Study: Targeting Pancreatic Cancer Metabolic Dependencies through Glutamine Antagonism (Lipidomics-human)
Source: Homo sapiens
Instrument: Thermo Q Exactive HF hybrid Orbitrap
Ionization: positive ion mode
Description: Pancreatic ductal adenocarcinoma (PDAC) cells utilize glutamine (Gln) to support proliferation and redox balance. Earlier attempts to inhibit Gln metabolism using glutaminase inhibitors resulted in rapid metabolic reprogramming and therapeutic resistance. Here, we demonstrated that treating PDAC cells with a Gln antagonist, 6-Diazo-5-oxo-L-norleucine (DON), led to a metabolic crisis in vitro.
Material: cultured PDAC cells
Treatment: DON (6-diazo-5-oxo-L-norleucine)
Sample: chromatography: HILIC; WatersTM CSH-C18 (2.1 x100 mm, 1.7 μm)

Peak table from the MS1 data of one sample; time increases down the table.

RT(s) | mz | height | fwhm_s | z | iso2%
197 | 326.9799 | 4.0e4 | 7 | - | -
197 | 125.0964 | 3.6e4 | 10 | - | -
197 | 126.0552 | 3.5e4 | 20 | - | -
197 | 212.0203 | 3.2e4 | 11 | - | -
197 | 167.1183 | 3.1e4 | 14 | - | -
197 | 97.0654 | 3.0e4 | 20 | - | -
197 | 251.1491 | 2.9e4 | 10 | - | -
197 | 109.0652 | 2.6e4 | 12 | - | -
199 | 174.0917 | 7.1e4 | 15 | - | -
199 | 199.0538 | 6.4e4 | 15 | - | -
199 | 216.1343 | 4.4e4 | 15 | - | -
199 | 345.1819 | 4.0e4 | 11 | - | -
199 | 165.0760 | 3.4e4 | 11 | - | -
199 | 277.0948 | 3.2e4 | 6 | - | -
200 | 263.0815 | 6.5e4 | 22 | - | -
200 | 307.1150 | 5.7e4 | 16 | - | -
200 | 214.1550 | 4.8e4 | 16 | - | -
200 | 170.0926 | 3.7e4 | 23 | - | -
200 | 170.1178 | 3.3e4 | 27 | - | -
200 | 75.1006 | 3.0e4 | 11 | - | -
200 | 140.0820 | 2.4e4 | 24 | - | -
201 | 369.3515 | 1.1e5 | 30 | 1 | -
201 | 222.0043 | 7.9e4 | 15 | - | -
201 | 212.1517 | 6.7e4 | 29 | - | -
201 | 150.0552 | 6.6e4 | 13 | - | -
201 | 330.1909 | 3.2e4 | 16 | - | -
201 | 89.0716 | 2.9e4 | 17 | - | -
201 | 146.1653 | 2.4e4 | 32 | - | -
203 | 300.9921 | 2.0e5 | 22 | 1 | 14
203 | 215.9786 | 1.4e5 | 12 | - | -
203 | 212.0404 | 7.4e4 | 8 | - | -
203 | 326.3777 | 6.6e4 | 44 | - | -
203 | 216.0802 | 3.4e4 | 12 | - | -
203 | 169.0861 | 3.2e4 | 28 | - | -
203 | 285.1328 | 2.6e4 | 16 | - | -
204 | 186.1127 | 7.4e4 | 29 | - | -
204 | 221.6716 | 2.5e4 | 37 | - | -
205 | 212.1495 | 6.9e4 | 14 | - | -
205 | 171.0767 | 4.5e4 | 21 | - | -
205 | 115.0950 | 4.4e4 | 30 | - | -
207 | 165.0484 | 5.3e4 | 14 | - | -
207 | 225.0152 | 3.8e4 | 16 | - | -
207 | 186.0586 | 2.3e4 | 17 | - | -
208 | 212.0388 | 7.4e4 | 26 | - | -
208 | 204.2266 | 5.7e4 | 34 | - | -
208 | 144.0480 | 3.6e4 | 16 | - | -
208 | 328.1518 | 3.1e4 | 29 | - | -
208 | 199.1806 | 2.5e4 | 67 | - | -
208 | 261.1265 | 2.3e4 | 18 | - | -
209 | 190.0534 | 1.7e5 | 28 | - | -
209 | 136.0217 | 1.0e5 | 22 | - | -
209 | 149.0745 | 5.5e4 | 25 | - | -
209 | 154.0864 | 3.3e4 | 29 | - | -
209 | 258.0740 | 2.3e4 | 20 | - | -
209 | 150.0916 | 2.3e4 | 21 | - | -
211 | 194.0606 | 1.1e5 | 28 | - | -
211 | 267.1449 | 7.4e4 | 25 | - | -
211 | 121.4893 | 2.9e4 | 18 | - | -
211 | 248.0588 | 2.3e4 | 17 | - | -
211 | 77.7302 | 2.3e4 | 11 | - | -
212 | 121.4674 | 3.7e4 | 12 | - | -
212 | 237.0951 | 3.5e4 | 34 | - | -
213 | 160.0758 | 2.8e4 | 33 | - | -
213 | 143.1496 | 2.3e4 | 8 | - | -
216 | 221.1699 | 8.7e4 | 44 | - | -
216 | 299.3499 | 6.8e4 | 37 | - | -
216 | 162.0585 | 6.1e4 | 29 | - | -
216 | 218.0814 | 5.4e4 | 29 | - | -
217 | 222.0528 | 1.5e5 | 13 | - | -
217 | 189.1236 | 5.1e4 | 24 | - | -
217 | 129.0661 | 5.0e4 | 38 | - | -
217 | 208.1182 | 4.8e4 | 24 | - | -
217 | 226.0837 | 3.5e4 | 16 | - | -
217 | 103.0871 | 3.0e4 | 20 | - | -
218 | 154.0976 | 3.4e4 | 18 | - | -
218 | 207.1241 | 2.4e4 | 17 | - | -
221 | 331.9562 | 4.8e4 | 62 | - | -
222 | 270.9416 | 3.4e4 | 16 | - | -
224 | 270.3153 | 1.0e5 | 40 | 1 | -
224 | 146.0813 | 3.5e4 | 20 | - | -
224 | 159.0588 | 2.6e4 | 20 | - | -
225 | 199.0755 | 1.3e5 | 32 | - | -
225 | 99.0922 | 6.2e4 | 176 | - | -
225 | 153.0660 | 5.4e4 | 25 | - | -
225 | 77.7630 | 2.8e4 | 8 | - | -
225 | 145.0145 | 2.8e4 | 5 | - | -
228 | 151.0966 | 1.8e5 | 35 | - | -
228 | 144.1022 | 3.2e4 | 32 | - | -
229 | 110.0604 | 3.8e4 | 42 | - | -
229 | 147.0554 | 3.3e4 | 26 | - | -
229 | 121.4650 | 2.6e4 | 26 | - | -
230 | 145.0135 | 3.4e4 | 43 | - | -
233 | 147.0587 | 2.8e4 | 15 | - | -
234 | 251.1024 | 6.2e4 | 50 | - | -
234 | 120.0559 | 4.2e4 | 14 | - | -
236 | 144.9505 | 3.4e4 | 14 | - | -
237 | 175.1079 | 1.7e5 | 23 | - | -
238 | 74.0721 | 1.1e5 | 72 | - | -
240 | 133.0973 | 1.2e5 | 22 | - | -
241 | 223.0147 | 2.6e4 | 18 | - | -
243 | 180.1020 | 9.0e4 | 19 | - | -
243 | 355.0628 | 5.0e4 | 26 | 1 | -
243 | 223.0153 | 2.9e4 | 23 | - | -
244 | 86.0608 | 1.7e5 | 22 | - | -
244 | 176.0708 | 1.3e5 | 48 | - | -
244 | 120.0811 | 1.2e5 | 53 | - | -
244 | 221.0170 | 8.3e4 | 19 | - | -
244 | 116.0710 | 6.3e4 | 26 | - | -
244 | 96.0450 | 6.1e4 | 17 | - | -
244 | 330.9483 | 4.8e4 | 62 | - | -
244 | 296.0435 | 4.2e4 | 21 | - | -
244 | 212.0333 | 2.2e4 | 71 | - | -
244 | 332.9461 | 2.2e4 | 63 | - | -
245 | 340.3933 | 9.6e4 | 72 | - | -
245 | 147.9838 | 5.1e4 | 207 | - | -
245 | 212.1505 | 4.8e4 | 42 | - | -
245 | 145.0138 | 4.0e4 | 21 | - | -
245 | 118.0688 | 3.0e4 | 29 | - | -
248 | 134.0814 | 5.8e4 | 19 | - | -
248 | 151.0616 | 2.2e4 | 32 | - | -
250 | 142.0977 | 5.5e4 | 29 | - | -
250 | 137.0711 | 3.3e4 | 50 | - | -
250 | 152.0708 | 2.7e4 | 34 | - | -
251 | 181.1085 | 4.4e4 | 26 | - | -
251 | 87.1005 | 4.4e4 | 144 | - | -
251 | 77.7392 | 3.1e4 | 19 | - | -
251 | 77.7614 | 3.0e4 | 8 | - | -
251 | 139.1231 | 2.8e4 | 137 | - | -
252 | 131.0541 | 5.5e4 | 8 | - | -
252 | 212.0383 | 4.2e4 | 10 | - | -
254 | 121.4611 | 3.4e4 | 5 | - | -
254 | 172.1081 | 2.5e4 | 16 | - | -
255 | 70.0660 | 4.3e4 | 22 | - | -
256 | 114.0554 | 9.5e4 | 20 | - | -
256 | 304.2994 | 3.8e4 | 44 | - | -
256 | 77.7393 | 2.8e4 | 19 | - | -
258 | 306.2899 | 4.8e4 | 45 | - | -
258 | 121.4635 | 3.7e4 | 22 | - | -
258 | 132.0788 | 2.7e4 | 19 | - | -
258 | 121.4854 | 2.5e4 | 22 | - | -
259 | 131.0548 | 6.5e4 | 9 | - | -
259 | 143.0817 | 5.7e4 | 27 | - | -
259 | 192.0690 | 5.6e4 | 44 | - | -
259 | 88.0613 | 4.6e4 | 16 | - | -
259 | 212.0396 | 4.6e4 | 8 | - | -
259 | 143.1545 | 4.0e4 | 53 | - | -
259 | 144.9509 | 3.5e4 | 8 | - | -
259 | 146.0603 | 2.9e4 | 23 | - | -
260 | 202.1187 | 6.3e4 | 25 | - | -
262 | 144.0658 | 7.0e4 | 68 | - | -
262 | 121.4865 | 2.2e4 | 14 | - | -
263 | 123.0802 | 9.9e4 | 19 | - | -
263 | 123.0317 | 6.1e4 | 8 | - | -
263 | 101.1078 | 3.0e4 | 155 | - | -
263 | 119.0607 | 2.2e4 | 27 | - | -
264 | 113.0714 | 3.5e4 | 25 | - | -
264 | 121.5075 | 3.0e4 | 20 | - | -
266 | 312.3620 | 5.3e4 | 65 | - | -
266 | 124.0526 | 3.7e4 | 15 | - | -
266 | 185.0923 | 3.6e4 | 26 | - | -
266 | 122.0967 | 2.6e4 | 134 | - | -
267 | 125.1076 | 6.7e4 | 157 | - | -
267 | 172.0970 | 6.4e4 | 39 | - | -
267 | 199.1079 | 3.6e4 | 49 | - | -
267 | 121.4638 | 3.6e4 | 7 | - | -
267 | 121.5078 | 3.1e4 | 8 | - | -
267 | 87.0924 | 2.6e4 | 171 | - | -
267 | 341.3966 | 2.4e4 | 65 | - | -
269 | 217.1183 | 1.5e5 | 45 | 1 | -
269 | 127.0505 | 8.3e4 | 26 | - | -
269 | 80.0503 | 5.5e4 | 22 | - | -
269 | 77.7623 | 2.8e4 | 19 | - | -
270 | 77.7402 | 2.8e4 | 11 | - | -
271 | 139.0979 | 3.2e4 | 23 | - | -
271 | 262.1759 | 2.7e4 | 46 | - | -
273 | 230.1498 | 6.0e4 | 29 | - | -
273 | 121.4651 | 2.9e4 | 19 | - | -
273 | 77.7628 | 2.5e4 | 15 | - | -
274 | 109.0764 | 5.2e4 | 66 | - | -
274 | 121.5091 | 2.7e4 | 19 | - | -
275 | 97.0402 | 1.5e5 | 15 | - | -
277 | 120.0659 | 1.1e5 | 20 | - | -
277 | 91.0297 | 8.7e4 | 515 | - | -
277 | 212.0408 | 3.7e4 | 12 | - | -
277 | 145.0143 | 3.5e4 | 20 | - | -
277 | 144.9516 | 2.8e4 | 22 | - | -
277 | 112.0761 | 2.6e4 | 45 | - | -
277 | 102.0555 | 2.4e4 | 29 | - | -
278 | 239.1002 | 7.1e4 | 46 | - | -
281 | 280.2745 | 1.5e5 | 38 | - | -
281 | 212.1506 | 4.9e4 | 24 | - | -
281 | 157.1338 | 3.3e4 | 26 | - | -
282 | 138.0551 | 5.8e4 | 19 | - | -
284 | 152.0500 | 1.0e5 | 27 | - | -
286 | 242.2226 | 8.4e4 | 53 | - | -
286 | 263.0960 | 7.7e4 | 26 | 1 | -
286 | 265.9602 | 6.4e4 | 46 | - | -
286 | 161.0923 | 4.0e4 | 24 | - | -
286 | 250.0933 | 4.0e4 | 24 | - | -
286 | 386.9379 | 2.3e4 | 43 | - | -
